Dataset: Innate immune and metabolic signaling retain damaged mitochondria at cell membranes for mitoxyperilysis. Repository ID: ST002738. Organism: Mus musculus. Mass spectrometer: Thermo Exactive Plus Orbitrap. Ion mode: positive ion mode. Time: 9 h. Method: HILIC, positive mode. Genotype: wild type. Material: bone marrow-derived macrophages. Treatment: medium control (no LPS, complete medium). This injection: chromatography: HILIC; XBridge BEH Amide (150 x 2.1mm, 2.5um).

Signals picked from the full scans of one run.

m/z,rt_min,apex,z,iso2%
190.8232,14.68,5.5e5,-,-
781.8432,14.68,5.4e5,-,-
386.6325,14.68,4.8e5,-,-
466.5576,14.68,4.4e5,-,-
312.7000,14.68,4.3e5,-,-
538.4928,14.68,4.1e5,-,-
342.6818,14.68,3.7e5,-,-
708.3481,14.68,3.6e5,-,-
612.4237,14.68,3.6e5,-,-
540.4905,14.68,3.6e5,-,-
434.9083,14.68,3.5e5,-,-
536.4953,14.68,3.4e5,-,-
460.5653,14.68,3.4e5,-,-
432.9111,14.68,3.2e5,-,-
392.6250,14.68,3.0e5,-,-
468.5555,14.68,3.0e5,-,-
173.9847,14.68,2.8e5,-,-
241.8280,14.68,2.8e5,-,-
686.3556,14.68,2.7e5,-,-
614.4214,14.68,2.7e5,-,-
455.8376,14.68,2.7e5,-,-
485.9146,14.68,2.4e5,-,-
561.8438,14.68,2.3e5,-,-
688.3535,14.68,2.3e5,-,-
610.4264,14.68,2.2e5,-,-
239.8309,14.68,2.1e5,-,-
489.9086,14.68,2.0e5,-,-
93.9634,14.68,1.9e5,-,-
155.9741,14.72,1.9e6,-,-
260.0524,14.72,8.7e5,-,-
106.0862,14.72,7.0e5,-,-
337.8829,14.72,3.3e5,-,-
335.8861,14.72,2.8e5,-,-
154.9772,14.72,2.1e5,-,-
299.9270,14.72,2.0e5,-,-
248.0421,14.76,2.0e6,-,-
735.9911,14.76,1.1e6,-,-
79.9896,14.76,7.5e5,-,-
250.0375,14.76,6.9e5,-,-
729.9999,14.76,6.5e5,-,-
238.7678,14.76,4.4e5,-,-
411.9819,14.76,4.1e5,-,-
170.0576,14.76,4.1e5,-,-
297.9301,14.76,3.6e5,-,-
219.0262,14.76,3.5e5,-,-
333.8852,14.76,3.1e5,-,-
263.1384,14.76,2.6e5,-,-
464.9850,14.76,2.5e5,-,-
132.1415,14.76,2.4e5,-,-
205.8620,14.76,2.3e5,-,-
172.9562,14.80,2.6e6,1,30
174.0582,14.80,1.9e6,-,-
229.1542,14.80,1.8e6,-,-
98.5119,14.80,1.8e6,-,-
221.9974,14.80,1.7e6,-,-
265.0241,14.80,1.7e6,-,-
446.0527,14.80,1.3e6,-,-
136.0617,14.80,1.2e6,-,-
263.0237,14.80,1.1e6,-,-
353.1156,14.80,1.1e6,1,-
110.0199,14.80,1.1e6,-,-
222.0969,14.80,9.3e5,-,-
197.0006,14.80,9.1e5,-,-
448.0497,14.80,8.6e5,-,-
225.9933,14.80,8.0e5,-,-
245.0584,14.80,7.9e5,-,-
133.9267,14.80,7.4e5,-,-
267.0200,14.80,6.5e5,-,-
133.0988,14.80,6.2e5,-,-
180.0864,14.80,6.1e5,-,-
240.7650,14.80,4.6e5,-,-
227.9904,14.80,4.3e5,-,-
115.0753,14.80,4.0e5,-,-
225.9951,14.80,4.0e5,-,-
80.0494,14.80,3.9e5,-,-
154.9900,14.80,3.3e5,-,-
269.0167,14.80,2.9e5,-,-
116.0818,14.80,2.5e5,-,-
112.0179,14.80,2.3e5,-,-
186.0759,14.84,2.4e6,-,-
284.0981,14.84,2.3e6,-,-
713.0643,14.84,1.8e6,-,-
366.1383,14.84,1.8e6,-,-
144.0654,14.84,1.1e6,-,-
444.0556,14.84,1.0e6,-,-
717.0585,14.84,8.7e5,-,-
122.0811,14.84,8.3e5,-,-
85.0284,14.84,8.1e5,-,-
709.0702,14.84,7.9e5,-,-
168.0653,14.84,7.0e5,-,-
133.9300,14.84,6.4e5,-,-
393.0495,14.84,6.3e5,-,-
126.0549,14.84,5.7e5,-,-
113.9636,14.84,5.6e5,-,-
176.0374,14.84,4.1e5,-,-
149.9402,14.84,2.9e5,-,-
128.0705,14.84,2.9e5,-,-
162.0759,14.84,2.4e5,-,-
176.9537,14.84,2.2e5,-,-
100.5099,14.84,2.1e5,-,-
116.0705,14.84,1.9e5,-,-
135.9272,14.84,1.9e5,-,-
148.0967,14.84,1.8e5,-,-
99.5121,14.88,6.0e5,-,-
111.0201,14.88,5.2e5,-,-
244.0779,14.92,2.4e5,-,-
790.4272,14.95,2.5e5,-,-
778.4449,14.99,1.8e6,-,-
840.3969,14.99,1.2e6,-,-
129.1384,14.99,1.2e6,-,-
838.3998,14.99,1.1e6,-,-
842.3941,14.99,9.8e5,-,-
660.5322,14.99,9.3e5,-,-
896.3593,14.99,6.9e5,-,-
185.1811,14.99,5.1e5,-,-
80.9670,14.99,4.7e5,-,-
112.1119,14.99,3.4e5,-,-
245.0698,14.99,3.1e5,-,-
722.4841,15.03,2.6e6,-,-
726.4783,15.03,2.1e6,-,-
786.4331,15.03,2.0e6,-,-
720.4869,15.03,1.5e6,-,-
552.6046,15.03,1.4e6,-,-
602.5743,15.03,1.4e6,-,-
612.5584,15.03,1.4e6,-,-
670.5176,15.03,1.3e6,-,-
544.6162,15.03,1.2e6,-,-
728.4752,15.03,1.1e6,-,-
243.0728,15.03,1.1e6,-,-
320.7694,15.03,8.6e5,-,-
378.7280,15.03,8.6e5,-,-
496.6426,15.03,8.5e5,-,-
898.3563,15.03,8.5e5,-,-
788.4301,15.03,7.7e5,-,-
438.6838,15.03,6.4e5,-,-
730.4703,15.03,4.7e5,-,-
121.9742,15.03,4.7e5,-,-
158.1650,15.03,2.3e5,-,-
213.2070,15.03,1.8e5,-,-
746.5289,15.07,2.2e6,-,-
806.4837,15.07,1.9e6,-,-
804.4869,15.07,1.8e6,-,-
748.5246,15.07,1.8e6,-,-
744.5318,15.07,1.4e6,-,-
692.5638,15.07,1.4e6,-,-
808.4807,15.07,1.4e6,-,-
750.5214,15.07,1.3e6,-,-
202.8559,15.07,1.0e6,-,-
802.4895,15.07,1.0e6,-,-
810.4778,15.07,7.3e5,-,-
694.5607,15.07,5.5e5,-,-
752.5188,15.07,5.2e5,-,-
864.4416,15.07,5.1e5,-,-
554.6005,15.07,4.9e5,-,-
742.5349,15.07,4.8e5,-,-
866.4387,15.07,4.7e5,-,-
862.4442,15.07,3.8e5,-,-
578.6450,15.07,3.3e5,-,-
812.4744,15.07,2.9e5,-,-
185.1416,15.07,2.1e5,-,-
185.0860,15.07,1.8e5,-,-
232.9348,15.10,2.4e6,-,-
164.9478,15.10,2.4e6,-,-
313.9745,15.10,1.8e6,-,-
256.0162,15.10,1.6e6,-,-
306.9057,15.10,9.5e5,-,-
394.9434,15.14,2.5e6,-,-
90.9765,15.14,2.2e6,-,-
338.0188,15.14,1.8e6,-,-
135.0027,15.14,1.4e6,-,-
222.0708,15.14,1.3e6,-,-
287.9803,15.14,1.2e6,-,-
244.0787,15.14,1.1e6,-,-
468.0794,15.14,9.9e5,-,-
197.0006,15.14,9.4e5,-,-
336.9115,15.14,9.4e5,-,-
195.9955,15.14,8.3e5,-,-
550.0830,15.14,7.7e5,-,-
502.0252,15.14,7.5e5,-,-
304.0734,15.14,6.8e5,-,-
89.5066,15.14,5.8e5,-,-
500.9180,15.14,5.2e5,-,-
418.9143,15.14,4.8e5,-,-
265.9986,15.14,4.3e5,-,-
247.0040,15.14,3.8e5,-,-
289.9756,15.14,3.8e5,-,-
293.2443,15.14,2.0e5,-,-
777.9704,15.18,2.5e6,1,-
278.9530,15.18,2.4e6,-,-
155.9740,15.18,2.3e6,-,-
299.0081,15.18,1.6e6,-,-
442.9588,15.18,1.4e6,-,-
613.9656,15.18,1.3e6,1,-
156.0420,15.18,1.3e6,-,-
144.9820,15.18,7.6e5,-,-
737.4716,15.18,7.5e5,-,-
888.9533,15.18,6.6e5,1,-
696.4694,15.18,6.3e5,-,-
655.4688,15.18,5.9e5,-,-
738.4706,15.18,5.9e5,-,-
697.4685,15.18,5.4e5,-,-
369.9831,15.18,4.9e5,-,-
656.4676,15.18,4.6e5,-,-
113.1072,15.18,3.7e5,-,-
146.9801,15.18,3.4e5,-,-
579.9918,15.18,3.2e5,-,-
208.1904,15.18,2.9e5,-,-
267.9940,15.18,2.7e5,-,-
161.9880,15.18,2.7e5,-,-
107.9666,15.18,2.0e5,-,-
666.9895,15.21,1.5e6,2,-
790.4946,15.21,1.4e6,2,-
749.4926,15.21,1.3e6,2,-
859.9726,15.21,1.3e6,-,-
778.4718,15.21,8.3e5,2,-
176.0656,15.21,8.0e5,-,-
393.2966,15.21,5.1e5,1,-
820.4733,15.21,4.4e5,-,-
541.0169,15.21,3.9e5,-,-
271.9722,15.21,3.3e5,-,-
196.0178,15.21,2.8e5,-,-
88.0756,15.21,2.6e5,-,-
103.9554,15.21,1.8e5,-,-
707.9904,15.25,2.5e6,2,-
522.0339,15.25,1.7e6,-,-
440.0304,15.25,1.4e6,-,-
276.0245,15.25,1.3e6,-,-
872.4971,15.25,1.1e6,2,-
686.0375,15.25,9.2e5,-,-
768.0403,15.25,7.2e5,1,-
451.9862,15.25,6.2e5,-,-
340.0708,15.25,4.6e5,-,-
158.1537,15.25,3.8e5,-,-
152.9483,15.25,3.5e5,-,-
545.0178,15.25,3.2e5,-,-
533.9900,15.25,2.9e5,-,-
456.3159,15.25,2.5e5,-,-
846.5289,15.25,2.4e5,-,-
586.0800,15.25,1.9e5,-,-
269.1209,15.25,1.8e5,-,-
524.9623,15.29,2.4e6,1,20
360.9558,15.29,2.4e6,-,-
664.9964,15.29,2.2e6,-,-
604.0364,15.29,2.0e6,1,-
625.9877,15.29,1.8e6,-,-
831.4966,15.29,1.4e6,2,-
606.9649,15.29,1.2e6,-,-
688.9666,15.29,1.2e6,-,-
770.9685,15.29,1.1e6,-,-
852.9706,15.29,5.6e5,-,-
362.9561,15.29,5.5e5,-,-
269.1120,15.29,5.3e5,-,-
272.0051,15.29,4.8e5,-,-
850.0422,15.29,3.7e5,-,-
221.1144,15.29,2.9e5,-,-
301.1401,15.29,2.5e5,-,-
284.1463,15.29,2.0e5,-,-
829.0014,15.33,1.6e6,1,-
268.8814,15.33,7.3e5,-,-
283.0134,15.33,4.2e5,-,-
104.9639,15.33,4.2e5,-,-
284.9713,15.33,4.1e5,-,-
184.1024,15.33,3.6e5,-,-
423.2317,15.33,3.4e5,-,-
795.5089,15.33,2.8e5,-,-
268.9512,15.33,2.4e5,-,-
90.6390,15.33,2.3e5,-,-
105.9965,15.33,2.2e5,-,-
554.9711,15.33,1.9e5,-,-
366.1958,15.37,6.1e5,-,-
626.4894,15.37,4.5e5,1,-
426.2169,15.37,4.2e5,-,-
280.9531,15.37,3.7e5,-,-
748.0019,15.37,3.3e5,-,-
186.9279,15.37,3.1e5,-,-
782.9846,15.37,2.9e5,-,-
82.0262,15.37,2.3e5,-,-
690.9668,15.37,2.2e5,-,-
432.7659,15.37,2.0e5,-,-
504.0771,15.37,1.8e5,-,-
666.0001,15.40,4.5e5,-,-
677.9748,15.40,3.5e5,-,-
404.1279,15.40,3.4e5,-,-
543.9830,15.40,3.1e5,-,-
608.9655,15.40,2.7e5,-,-
188.1221,15.40,2.4e5,-,-
199.0938,15.40,2.4e5,-,-
208.1805,15.40,2.4e5,-,-
672.0040,15.40,2.2e5,-,-
337.9884,15.40,1.9e5,-,-
241.1768,15.40,1.8e5,-,-
268.9479,15.40,1.8e5,-,-
441.2964,15.44,1.5e6,-,-
679.5126,15.44,1.4e6,-,-
584.9845,15.44,6.8e5,1,-
377.1168,15.44,6.4e5,-,-
713.0045,15.44,5.5e5,-,-
754.0050,15.44,4.7e5,2,-
128.9533,15.44,3.6e5,-,-
84.1235,15.44,2.6e5,-,-
90.6390,15.44,2.5e5,-,-
530.9807,15.44,2.1e5,-,-
167.0313,15.48,2.4e6,-,-
720.5143,15.48,2.3e6,1,-
425.2135,15.48,1.9e6,-,-
746.9990,15.48,1.7e6,-,-
472.1134,15.48,1.3e6,1,-
390.1101,15.48,1.1e6,-,-
554.1159,15.48,8.6e5,-,-
877.0098,15.48,7.4e5,-,-
836.0072,15.48,6.2e5,-,-
636.1186,15.48,4.8e5,-,-
207.0989,15.48,2.9e5,-,-
718.9765,15.48,2.5e5,-,-
157.0833,15.48,2.1e5,-,-
836.5095,15.48,2.0e5,-,-
349.1199,15.48,1.9e5,-,-
237.1093,15.48,1.9e5,-,-
105.0207,15.52,4.0e5,-,-
271.1871,15.52,3.3e5,-,-
187.0630,15.52,2.5e5,-,-
502.0176,15.52,2.4e5,-,-
279.1922,15.52,2.0e5,-,-
515.3152,15.52,1.9e5,-,-
712.0246,15.52,1.9e5,-,-
871.5455,15.55,8.8e5,-,-
789.5426,15.55,8.0e5,2,-
256.0086,15.55,7.1e5,-,-
830.5449,15.55,6.7e5,-,-
748.5410,15.55,6.5e5,-,-
185.1809,15.55,5.2e5,-,-
195.0990,15.55,4.1e5,-,-
338.0111,15.55,4.0e5,-,-
666.5393,15.55,3.8e5,-,-
872.0465,15.55,3.8e5,-,-
298.0211,15.55,3.6e5,-,-
831.0464,15.55,3.2e5,-,-
253.9737,15.55,2.6e5,-,-
818.0720,15.59,2.6e6,1,-
636.0588,15.59,1.3e6,-,-
383.1131,15.59,1.2e6,-,-
234.0266,15.59,6.8e5,-,-
629.1213,15.59,4.9e5,-,-
863.0403,15.59,4.7e5,-,-
718.0606,15.59,4.4e5,-,-
707.5401,15.59,4.4e5,-,-
72.0807,15.59,4.0e5,-,-
547.1199,15.59,3.6e5,-,-
477.0721,15.59,3.4e5,-,-
873.5314,15.59,3.4e5,-,-
313.0661,15.59,3.2e5,-,-
548.0205,15.59,2.9e5,-,-
258.0039,15.59,2.9e5,-,-
377.0609,15.59,2.7e5,-,-
312.0399,15.59,2.5e5,-,-
466.0171,15.59,2.3e5,-,-
555.0543,15.63,2.4e6,-,-
309.0459,15.63,1.8e6,-,-
473.0515,15.63,1.6e6,-,-
308.0472,15.63,1.4e6,1,-
719.0597,15.63,1.4e6,-,-
867.0081,15.63,1.4e6,-,-
494.0356,15.63,1.3e6,-,-
801.0621,15.63,1.0e6,-,-
472.0534,15.63,9.9e5,-,-
309.9467,15.63,9.3e5,-,-
248.0263,15.63,8.6e5,-,-
712.0100,15.63,7.7e5,-,-
822.0437,15.63,7.4e5,-,-
629.5056,15.63,6.9e5,-,-
883.0648,15.63,6.3e5,-,-
412.0322,15.63,5.7e5,-,-
118.0861,15.63,5.3e5,-,-
420.0141,15.63,4.8e5,-,-
781.0374,15.63,4.5e5,-,-
311.9437,15.63,3.7e5,-,-
129.0520,15.63,3.6e5,-,-
576.0379,15.63,3.5e5,-,-
750.5276,15.63,3.0e5,2,-
699.0351,15.63,3.0e5,-,-
236.0221,15.63,2.3e5,-,-
237.1457,15.63,2.2e5,-,-
235.1301,15.63,1.8e5,-,-
793.5104,15.67,2.5e6,1,-
875.5131,15.67,2.5e6,2,-
709.9858,15.67,2.5e6,-,-
891.0007,15.67,2.2e6,-,-
752.5085,15.67,2.0e6,2,-
711.5079,15.67,1.9e6,-,-
785.0056,15.67,1.6e6,-,-
126.0219,15.67,1.5e6,-,-
149.9996,15.67,1.2e6,-,-
835.0145,15.67,1.2e6,2,-
794.0118,15.67,1.2e6,-,-
791.9884,15.67,1.1e6,-,-
670.5073,15.67,1.1e6,2,-
555.9555,15.67,9.9e5,-,-
703.0035,15.67,8.9e5,-,-
637.9580,15.67,8.2e5,-,-
391.9496,15.67,7.9e5,-,-
